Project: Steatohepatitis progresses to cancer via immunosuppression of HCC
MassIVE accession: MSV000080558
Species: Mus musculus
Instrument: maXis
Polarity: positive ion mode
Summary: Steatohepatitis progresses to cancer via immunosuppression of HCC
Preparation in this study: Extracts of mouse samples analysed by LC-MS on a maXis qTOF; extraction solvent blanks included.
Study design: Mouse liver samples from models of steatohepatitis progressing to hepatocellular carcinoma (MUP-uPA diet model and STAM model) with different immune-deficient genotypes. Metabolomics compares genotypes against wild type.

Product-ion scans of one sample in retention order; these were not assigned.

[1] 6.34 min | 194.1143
{89.058, 73}; {121.017, 62}; {133.084, 76}; {135.045, 136}; {145.936, 81}; {152.946, 103}; {152.987, 65}; {154.965, 46}; {166.131, 76}; {172.982, 52}; {178.115, 41}; {194.115, 999}

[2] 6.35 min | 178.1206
{92.056, 62}; {95.084, 122}; {119.047, 135}; {130.995, 87}; {149.012, 46}; {149.053, 28}; {152.998, 55}; {155.975, 64}; {178.120, 999}

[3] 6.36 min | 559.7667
{119.083, 107}; {127.038, 156}; {215.179, 118}; {265.066, 98}; {287.060, 102}; {324.037, 128}; {395.077, 107}; {451.072, 302}; {539.248, 218}; {539.752, 125}; {548.258, 853}; {548.756, 999}; {549.272, 118}; {549.756, 137}

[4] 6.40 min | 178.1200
{92.058, 71}; {112.986, 126}; {119.051, 213}; {130.998, 99}; {132.043, 134}; {149.007, 43}; {162.109, 67}; {178.119, 999}

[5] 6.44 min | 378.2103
{119.085, 141}; {190.984, 664}; {208.992, 314}; {232.995, 252}; {251.002, 197}; {337.190, 135}; {345.166, 188}; {355.192, 845}; {355.693, 172}; {356.197, 203}; {357.690, 181}; {363.295, 135}; {366.697, 999}; {367.205, 424}

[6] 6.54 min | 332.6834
{163.067, 138}; {173.111, 138}; {218.151, 351}; {227.149, 255}; {240.143, 999}; {249.147, 244}; {258.159, 333}; {259.106, 131}; {262.137, 305}; {271.145, 634}; {272.144, 259}; {279.144, 298}; {291.153, 195}; {321.172, 202}

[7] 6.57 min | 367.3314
{124.123, 55}; {135.108, 53}; {187.023, 47}; {215.188, 72}; {226.087, 48}; {298.240, 57}; {345.158, 86}; {350.236, 62}; {350.300, 461}; {351.220, 67}; {362.175, 69}; {365.132, 55}; {365.221, 76}; {367.326, 999}

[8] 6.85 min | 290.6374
{104.106, 377}; {120.933, 326}; {131.004, 296}; {131.084, 474}; {149.134, 244}; {158.041, 659}; {167.037, 281}; {168.060, 281}; {184.069, 999}; {190.957, 244}; {234.045, 244}; {240.100, 888}; {258.157, 385}; {286.213, 244}

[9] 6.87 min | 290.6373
{95.086, 999}; {125.992, 540}; {165.071, 573}; {180.953, 606}; {184.070, 606}; {187.064, 639}; {190.958, 720}; {198.963, 540}; {234.097, 524}; {251.149, 524}; {257.708, 557}; {258.128, 672}; {259.104, 737}; {260.143, 590}

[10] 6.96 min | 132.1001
{86.095, 999}; {87.100, 229}; {88.002, 96}; {132.104, 669}

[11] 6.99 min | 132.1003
{86.082, 66}; {86.096, 506}; {106.013, 69}; {113.961, 93}; {132.100, 999}

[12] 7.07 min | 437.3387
{81.069, 45}; {173.127, 40}; {175.146, 40}; {191.178, 41}; {201.160, 39}; {216.061, 52}; {268.258, 104}; {299.255, 999}; {300.260, 116}; {379.227, 85}; {419.328, 73}; {422.261, 256}; {423.260, 42}; {437.341, 302}

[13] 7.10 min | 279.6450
{86.097, 367}; {112.988, 174}; {118.919, 108}; {124.999, 946}; {136.930, 148}; {154.941, 301}; {159.041, 114}; {166.061, 122}; {180.953, 174}; {181.028, 156}; {184.072, 999}; {210.967, 124}; {240.099, 999}; {270.154, 108}

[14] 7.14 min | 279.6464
{84.092, 627}; {86.094, 999}; {139.031, 646}; {159.030, 568}; {163.011, 607}; {181.023, 588}; {184.070, 725}; {232.973, 568}; {233.156, 588}; {240.096, 901}; {241.085, 646}; {241.106, 607}; {247.145, 568}; {256.147, 685}

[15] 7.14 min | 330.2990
{131.988, 127}; {245.116, 59}; {252.269, 81}; {253.178, 94}; {265.252, 83}; {270.982, 59}; {282.273, 138}; {291.869, 68}; {296.136, 81}; {299.176, 68}; {301.289, 55}; {312.280, 88}; {314.279, 59}; {330.296, 999}

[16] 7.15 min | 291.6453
{86.094, 107}; {104.106, 239}; {124.996, 356}; {162.947, 100}; {166.058, 141}; {167.048, 95}; {181.024, 136}; {184.074, 704}; {198.968, 129}; {205.050, 95}; {240.095, 999}; {241.108, 97}; {258.038, 102}; {283.138, 151}

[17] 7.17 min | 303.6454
{91.052, 265}; {104.105, 311}; {112.989, 200}; {124.996, 493}; {184.073, 999}; {185.031, 232}; {192.953, 232}; {198.966, 232}; {228.974, 177}; {240.098, 743}; {254.277, 209}; {284.291, 525}; {285.294, 232}; {291.161, 181}

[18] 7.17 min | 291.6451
{86.095, 460}; {97.063, 182}; {119.025, 389}; {119.082, 234}; {125.001, 285}; {136.933, 169}; {156.818, 175}; {184.071, 337}; {187.028, 227}; {228.982, 195}; {231.051, 175}; {240.100, 999}; {250.155, 240}; {265.980, 175}

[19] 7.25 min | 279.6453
{104.104, 186}; {112.989, 569}; {118.919, 372}; {124.998, 317}; {136.928, 587}; {154.935, 153}; {155.119, 128}; {162.946, 277}; {184.071, 999}; {185.071, 153}; {192.953, 124}; {228.972, 193}; {240.100, 419}; {249.114, 215}

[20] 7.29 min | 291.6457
{91.055, 539}; {93.068, 987}; {104.106, 884}; {105.069, 620}; {112.991, 999}; {162.942, 632}; {180.956, 850}; {184.070, 689}; {186.029, 494}; {193.054, 551}; {240.096, 539}; {262.115, 517}; {272.700, 551}; {283.147, 539}

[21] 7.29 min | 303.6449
{91.055, 374}; {104.104, 625}; {118.919, 619}; {124.999, 360}; {149.034, 320}; {172.952, 401}; {180.959, 435}; {184.069, 999}; {212.237, 469}; {240.091, 666}; {249.106, 415}; {258.121, 380}; {265.098, 387}; {295.141, 320}

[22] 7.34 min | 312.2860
{83.084, 117}; {93.069, 195}; {171.117, 121}; {179.027, 124}; {234.143, 128}; {252.161, 139}; {288.174, 206}; {290.176, 185}; {294.279, 164}; {296.306, 185}; {299.184, 405}; {299.682, 373}; {308.681, 114}; {312.286, 999}

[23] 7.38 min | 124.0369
{84.044, 77}; {88.022, 37}; {99.946, 65}; {106.968, 61}; {110.016, 49}; {113.967, 70}; {115.962, 129}; {116.968, 49}; {124.038, 999}

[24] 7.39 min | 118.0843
{93.947, 123}; {94.938, 86}; {113.964, 80}; {118.084, 999}

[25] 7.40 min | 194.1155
{89.055, 82}; {128.985, 79}; {133.926, 41}; {135.042, 325}; {141.961, 99}; {148.957, 44}; {155.972, 55}; {161.940, 82}; {169.946, 110}; {185.109, 68}; {194.114, 999}

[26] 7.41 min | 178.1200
{97.991, 131}; {104.052, 102}; {105.070, 138}; {115.998, 87}; {149.010, 76}; {159.967, 69}; {160.965, 105}; {167.013, 87}; {178.120, 999}

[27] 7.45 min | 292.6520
{75.047, 485}; {79.053, 485}; {86.098, 428}; {91.981, 400}; {123.077, 385}; {133.984, 485}; {136.930, 685}; {172.976, 400}; {184.073, 999}; {195.935, 385}; {224.945, 442}; {240.097, 742}; {243.084, 428}; {271.133, 414}

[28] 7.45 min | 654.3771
{164.002, 26}; {184.070, 999}; {185.077, 34}; {186.090, 27}; {282.686, 28}; {313.230, 38}; {313.275, 74}; {331.284, 70}; {439.170, 36}; {481.781, 29}; {491.256, 27}; {593.264, 29}; {652.350, 80}; {654.378, 404}

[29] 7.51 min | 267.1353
{81.072, 500}; {85.100, 454}; {86.096, 757}; {131.002, 424}; {136.932, 741}; {149.010, 620}; {152.084, 454}; {172.946, 999}; {184.062, 741}; {190.960, 515}; {248.141, 439}; {256.136, 696}; {265.128, 454}; {265.250, 681}

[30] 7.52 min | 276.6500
{81.067, 585}; {118.917, 731}; {137.026, 682}; {151.147, 950}; {154.945, 731}; {167.086, 804}; {184.070, 658}; {197.124, 658}; {231.130, 828}; {245.139, 999}; {254.151, 901}; {257.150, 682}; {263.058, 585}; {275.139, 901}

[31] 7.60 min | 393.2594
{81.068, 85}; {95.083, 145}; {107.085, 55}; {109.100, 97}; {121.100, 68}; {122.024, 139}; {134.028, 33}; {135.116, 98}; {137.131, 34}; {149.131, 128}; {163.144, 52}; {205.193, 45}; {347.208, 35}; {393.259, 999}

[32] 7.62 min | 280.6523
{104.105, 364}; {125.003, 521}; {130.997, 421}; {136.930, 720}; {162.943, 371}; {166.070, 293}; {174.897, 471}; {184.037, 271}; {184.073, 699}; {215.926, 364}; {240.094, 999}; {241.104, 321}; {241.163, 264}; {260.894, 271}

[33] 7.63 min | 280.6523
{86.097, 437}; {118.918, 251}; {124.996, 299}; {130.028, 245}; {137.132, 293}; {180.955, 191}; {184.071, 999}; {185.082, 329}; {196.786, 239}; {215.916, 215}; {233.932, 197}; {240.095, 784}; {242.278, 197}; {277.850, 197}

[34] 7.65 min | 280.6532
{121.097, 289}; {124.998, 511}; {154.939, 988}; {155.975, 377}; {172.953, 444}; {175.148, 355}; {184.071, 866}; {185.083, 400}; {197.101, 322}; {240.095, 999}; {241.099, 555}; {243.949, 333}; {268.147, 544}; {279.134, 333}

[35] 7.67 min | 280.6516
{118.918, 678}; {136.930, 999}; {169.190, 214}; {184.075, 196}; {190.962, 345}; {228.980, 416}; {240.096, 357}; {242.288, 190}; {246.117, 190}; {246.980, 250}; {256.949, 190}; {256.978, 285}; {258.962, 202}; {269.146, 208}

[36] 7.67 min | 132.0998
{86.096, 999}; {89.001, 72}; {109.017, 81}; {112.986, 50}; {113.965, 45}; {128.927, 64}; {132.100, 955}

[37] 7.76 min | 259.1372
{118.918, 653}; {124.084, 165}; {136.929, 999}; {154.941, 489}; {156.939, 132}; {172.951, 478}; {173.024, 203}; {174.943, 165}; {178.937, 132}; {190.960, 285}; {199.111, 154}; {240.128, 154}; {241.093, 121}; {247.802, 159}

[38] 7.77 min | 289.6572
{95.086, 205}; {97.099, 279}; {104.102, 406}; {124.997, 339}; {139.114, 208}; {184.069, 593}; {240.097, 999}; {241.099, 290}; {256.001, 279}; {265.125, 258}; {267.127, 233}; {268.123, 212}; {279.122, 198}; {288.133, 230}

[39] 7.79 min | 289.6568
{83.081, 175}; {121.105, 167}; {136.929, 190}; {184.070, 612}; {239.996, 179}; {240.097, 999}; {252.955, 201}; {254.010, 163}; {256.001, 243}; {256.118, 566}; {266.255, 160}; {274.001, 167}; {279.127, 167}; {280.147, 163}

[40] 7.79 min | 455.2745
{97.100, 58}; {98.983, 165}; {111.117, 50}; {155.008, 999}; {171.115, 51}; {173.018, 232}; {229.045, 593}; {283.259, 100}; {381.239, 107}; {437.345, 59}; {453.280, 45}; {453.336, 46}; {453.370, 49}; {455.276, 670}

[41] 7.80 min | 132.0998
{86.096, 999}; {87.041, 67}; {88.004, 70}; {90.895, 47}; {90.944, 80}; {113.992, 64}; {114.025, 77}; {114.119, 47}; {132.098, 560}

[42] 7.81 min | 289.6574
{97.098, 327}; {104.107, 301}; {121.099, 230}; {167.039, 327}; {184.069, 423}; {224.104, 250}; {240.096, 999}; {247.110, 256}; {250.962, 243}; {256.001, 282}; {256.121, 275}; {258.005, 307}; {268.115, 237}; {279.202, 243}

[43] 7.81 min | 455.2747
{83.085, 102}; {97.097, 63}; {98.984, 162}; {121.103, 61}; {155.009, 999}; {173.017, 217}; {229.042, 391}; {283.261, 96}; {313.274, 84}; {326.671, 66}; {381.237, 225}; {382.240, 86}; {453.291, 75}; {455.275, 481}

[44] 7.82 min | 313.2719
{85.027, 153}; {85.100, 349}; {126.137, 163}; {239.234, 139}; {242.108, 139}; {257.234, 293}; {268.311, 172}; {279.019, 135}; {279.227, 158}; {290.143, 153}; {299.739, 139}; {302.974, 186}; {311.259, 167}; {313.269, 999}

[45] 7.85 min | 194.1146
{107.069, 79}; {131.082, 76}; {133.062, 60}; {134.062, 62}; {135.044, 268}; {140.993, 49}; {151.939, 49}; {153.975, 51}; {167.979, 60}; {175.150, 46}; {177.129, 97}; {185.101, 62}; {191.004, 100}; {194.114, 999}

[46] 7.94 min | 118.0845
{76.931, 146}; {94.941, 29}; {104.938, 49}; {107.029, 27}; {118.084, 999}

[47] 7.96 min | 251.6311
{97.097, 148}; {118.918, 148}; {124.987, 174}; {136.930, 999}; {137.942, 248}; {148.970, 181}; {154.937, 610}; {165.972, 275}; {172.953, 402}; {204.135, 188}; {221.887, 174}; {239.107, 268}; {248.132, 168}; {250.125, 201}

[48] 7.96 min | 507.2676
{104.107, 143}; {125.001, 28}; {137.135, 28}; {176.988, 101}; {184.070, 255}; {195.001, 175}; {269.036, 33}; {313.270, 154}; {314.275, 46}; {327.285, 43}; {365.305, 48}; {415.226, 36}; {504.263, 27}; {507.268, 999}

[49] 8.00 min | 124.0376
{83.061, 67}; {84.945, 65}; {116.970, 80}; {124.038, 999}

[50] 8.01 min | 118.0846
{76.933, 97}; {85.942, 97}; {94.943, 110}; {98.974, 135}; {118.083, 999}

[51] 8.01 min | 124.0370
{90.947, 28}; {102.943, 34}; {114.022, 38}; {115.963, 74}; {116.972, 41}; {121.120, 55}; {124.037, 999}

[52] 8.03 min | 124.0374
{80.051, 37}; {99.949, 49}; {113.962, 28}; {115.954, 26}; {116.970, 59}; {124.037, 999}

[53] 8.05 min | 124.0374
{113.962, 175}; {114.000, 49}; {121.042, 58}; {124.038, 999}

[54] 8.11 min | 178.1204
{119.029, 88}; {119.047, 65}; {123.114, 65}; {131.000, 160}; {150.093, 69}; {154.930, 103}; {178.118, 999}

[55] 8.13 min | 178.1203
{119.048, 227}; {130.984, 37}; {135.924, 47}; {137.920, 78}; {149.008, 56}; {163.991, 50}; {178.122, 999}

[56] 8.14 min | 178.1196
{96.085, 81}; {130.998, 162}; {135.923, 55}; {138.914, 110}; {140.988, 78}; {149.014, 123}; {153.937, 152}; {165.989, 130}; {178.120, 999}

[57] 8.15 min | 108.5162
{77.998, 468}; {86.005, 999}; {87.001, 515}; {96.007, 671}; {98.011, 578}; {105.028, 406}

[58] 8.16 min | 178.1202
{91.047, 177}; {94.897, 107}; {118.939, 98}; {119.047, 112}; {120.053, 121}; {131.002, 89}; {135.924, 196}; {149.009, 163}; {150.100, 112}; {155.948, 107}; {161.096, 107}; {167.025, 93}; {178.120, 999}

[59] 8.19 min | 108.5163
{75.011, 505}; {86.004, 400}; {87.005, 999}; {88.002, 835}; {96.012, 835}; {96.074, 129}; {98.017, 341}; {100.953, 341}; {106.013, 411}

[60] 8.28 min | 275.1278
{97.099, 202}; {118.920, 172}; {136.928, 370}; {154.939, 220}; {183.079, 129}; {207.049, 146}; {210.964, 310}; {228.969, 357}; {246.982, 245}; {252.984, 155}; {254.118, 482}; {254.161, 177}; {263.126, 999}; {272.138, 228}

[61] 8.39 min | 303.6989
{119.084, 86}; {136.928, 151}; {154.938, 100}; {228.977, 126}; {251.162, 93}; {260.170, 186}; {270.147, 88}; {272.178, 97}; {281.186, 107}; {285.238, 84}; {290.196, 125}; {292.190, 999}; {292.693, 620}; {293.194, 90}

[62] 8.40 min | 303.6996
{97.988, 101}; {123.115, 59}; {201.164, 54}; {215.175, 53}; {233.149, 128}; {260.169, 101}; {281.185, 119}; {281.695, 87}; {283.204, 56}; {291.161, 55}; {292.191, 999}; {292.692, 316}; {293.188, 78}; {301.695, 74}

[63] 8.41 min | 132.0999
{86.096, 999}; {87.099, 222}; {89.902, 92}; {100.941, 143}; {109.026, 139}; {112.019, 164}; {113.964, 101}; {115.960, 84}; {132.100, 894}

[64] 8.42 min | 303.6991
{133.099, 93}; {184.071, 186}; {190.959, 70}; {210.964, 165}; {260.178, 77}; {270.152, 81}; {281.189, 114}; {281.838, 73}; {283.181, 82}; {289.691, 131}; {291.166, 169}; {292.191, 999}; {292.691, 463}; {300.177, 196}

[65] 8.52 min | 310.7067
{107.085, 108}; {135.113, 55}; {231.153, 93}; {240.164, 322}; {249.168, 234}; {266.150, 49}; {287.690, 95}; {292.262, 247}; {296.698, 76}; {299.200, 999}; {299.704, 360}; {300.206, 85}; {308.200, 162}; {308.705, 84}

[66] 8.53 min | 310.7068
{97.989, 91}; {159.113, 92}; {231.158, 384}; {240.160, 743}; {241.165, 140}; {249.164, 248}; {292.260, 401}; {296.697, 197}; {299.198, 999}; {299.702, 911}; {300.197, 110}; {308.205, 264}; {308.708, 147}; {310.706, 89}

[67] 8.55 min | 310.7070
{107.082, 70}; {123.115, 97}; {231.156, 343}; {240.163, 572}; {249.163, 176}; {287.692, 124}; {288.189, 77}; {292.261, 110}; {296.697, 115}; {299.200, 999}; {299.700, 529}; {300.198, 84}; {308.205, 138}; {308.711, 145}

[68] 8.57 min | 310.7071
{119.085, 71}; {189.161, 82}; {222.155, 81}; {231.153, 169}; {240.163, 459}; {249.165, 240}; {287.691, 71}; {296.700, 71}; {299.200, 999}; {299.700, 422}; {300.205, 150}; {301.198, 76}; {308.207, 143}; {308.726, 76}

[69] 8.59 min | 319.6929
{109.101, 235}; {113.962, 384}; {116.971, 294}; {118.967, 345}; {131.972, 435}; {139.987, 999}; {141.983, 239}; {147.115, 176}; {154.989, 415}; {175.146, 874}; {176.158, 180}; {203.179, 184}; {215.182, 215}; {234.197, 411}

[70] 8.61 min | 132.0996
{86.096, 798}; {90.901, 53}; {92.953, 92}; {97.007, 159}; {106.015, 37}; {113.962, 190}; {115.961, 55}; {118.982, 61}; {119.949, 87}; {132.100, 999}

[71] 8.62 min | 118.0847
{76.931, 57}; {91.053, 61}; {94.944, 61}; {104.937, 36}; {118.084, 999}

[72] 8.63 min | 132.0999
{86.094, 812}; {88.092, 62}; {92.943, 54}; {94.944, 76}; {97.014, 103}; {111.023, 214}; {114.088, 116}; {115.075, 107}; {132.101, 999}

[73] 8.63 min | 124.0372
{83.059, 146}; {109.969, 172}; {113.963, 185}; {124.035, 999}

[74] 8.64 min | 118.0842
{76.931, 54}; {94.945, 143}; {100.075, 76}; {115.961, 76}; {118.084, 999}

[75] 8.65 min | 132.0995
{86.095, 999}; {87.101, 94}; {88.003, 91}; {98.974, 58}; {109.016, 71}; {110.015, 97}; {111.020, 110}; {112.016, 97}; {113.964, 84}; {132.100, 624}

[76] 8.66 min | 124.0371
{81.068, 74}; {85.078, 86}; {113.962, 105}; {115.965, 64}; {116.972, 102}; {124.038, 999}

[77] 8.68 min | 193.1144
{111.077, 848}; {124.033, 969}; {125.963, 969}; {131.000, 726}; {135.038, 575}; {149.007, 848}; {151.941, 818}; {154.942, 636}; {164.980, 515}; {166.982, 575}; {168.955, 999}; {180.149, 818}; {193.115, 999}

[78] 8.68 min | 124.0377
{99.944, 59}; {113.958, 45}; {116.957, 53}; {124.037, 999}

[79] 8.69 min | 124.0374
{96.017, 71}; {113.962, 61}; {115.962, 91}; {116.969, 33}; {124.037, 999}

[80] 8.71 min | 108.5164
{80.997, 190}; {87.003, 999}; {88.005, 740}; {95.009, 517}; {97.028, 448}; {98.011, 551}; {99.948, 396}; {101.023, 568}

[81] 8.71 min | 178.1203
{95.085, 45}; {117.934, 78}; {119.049, 73}; {127.965, 73}; {129.947, 67}; {132.968, 73}; {135.926, 70}; {153.937, 42}; {154.938, 45}; {164.078, 106}; {167.095, 78}; {172.944, 56}; {178.120, 999}

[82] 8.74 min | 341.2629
{109.098, 89}; {112.966, 89}; {124.905, 131}; {139.985, 100}; {170.041, 116}; {170.994, 139}; {177.059, 89}; {200.913, 89}; {218.984, 108}; {231.884, 89}; {236.940, 112}; {310.177, 108}; {337.997, 123}; {341.264, 999}

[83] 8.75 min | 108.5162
{87.002, 999}; {95.980, 533}; {96.010, 999}; {99.941, 766}

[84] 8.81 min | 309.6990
{230.150, 128}; {239.153, 397}; {248.159, 472}; {257.164, 219}; {266.173, 194}; {276.132, 114}; {285.000, 124}; {286.694, 155}; {295.689, 279}; {298.193, 999}; {298.692, 594}; {299.190, 147}; {307.198, 230}; {307.693, 159}

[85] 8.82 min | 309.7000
{111.079, 86}; {185.135, 84}; {230.148, 139}; {239.154, 480}; {242.157, 84}; {248.158, 228}; {257.165, 165}; {286.684, 97}; {295.692, 183}; {296.191, 99}; {298.190, 999}; {298.691, 239}; {299.198, 191}; {307.196, 180}

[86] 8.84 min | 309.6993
{131.087, 181}; {161.130, 174}; {210.135, 315}; {230.146, 432}; {239.154, 531}; {248.156, 559}; {257.168, 482}; {266.167, 188}; {284.995, 174}; {295.693, 227}; {298.191, 999}; {298.688, 365}; {307.195, 163}; {307.697, 379}

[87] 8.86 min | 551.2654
{117.050, 38}; {131.067, 67}; {136.074, 40}; {339.288, 38}; {407.227, 52}; {408.235, 42}; {421.243, 36}; {422.212, 44}; {436.219, 36}; {451.238, 48}; {508.239, 55}; {523.263, 130}; {524.269, 97}; {551.264, 999}

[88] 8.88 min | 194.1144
{104.943, 88}; {107.046, 73}; {121.059, 84}; {131.024, 110}; {135.037, 99}; {142.952, 77}; {150.049, 80}; {164.977, 77}; {169.947, 95}; {174.988, 91}; {194.115, 999}

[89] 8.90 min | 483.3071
{95.085, 80}; {98.982, 187}; {155.008, 999}; {173.018, 425}; {229.044, 444}; {235.242, 86}; {312.292, 56}; {321.284, 53}; {364.958, 56}; {409.268, 175}; {440.356, 53}; {481.334, 92}; {481.361, 138}; {483.306, 688}

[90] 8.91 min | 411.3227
{75.043, 24}; {171.111, 24}; {175.112, 33}; {189.133, 23}; {203.141, 54}; {217.157, 108}; {256.882, 28}; {293.822, 21}; {368.296, 31}; {371.769, 25}; {388.726, 23}; {393.305, 23}; {409.273, 27}; {411.324, 999}

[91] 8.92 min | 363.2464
{123.035, 70}; {125.105, 65}; {167.003, 63}; {221.112, 60}; {234.205, 65}; {253.892, 68}; {277.936, 68}; {301.222, 90}; {309.298, 65}; {321.168, 73}; {327.186, 77}; {359.200, 123}; {361.236, 167}; {363.247, 999}
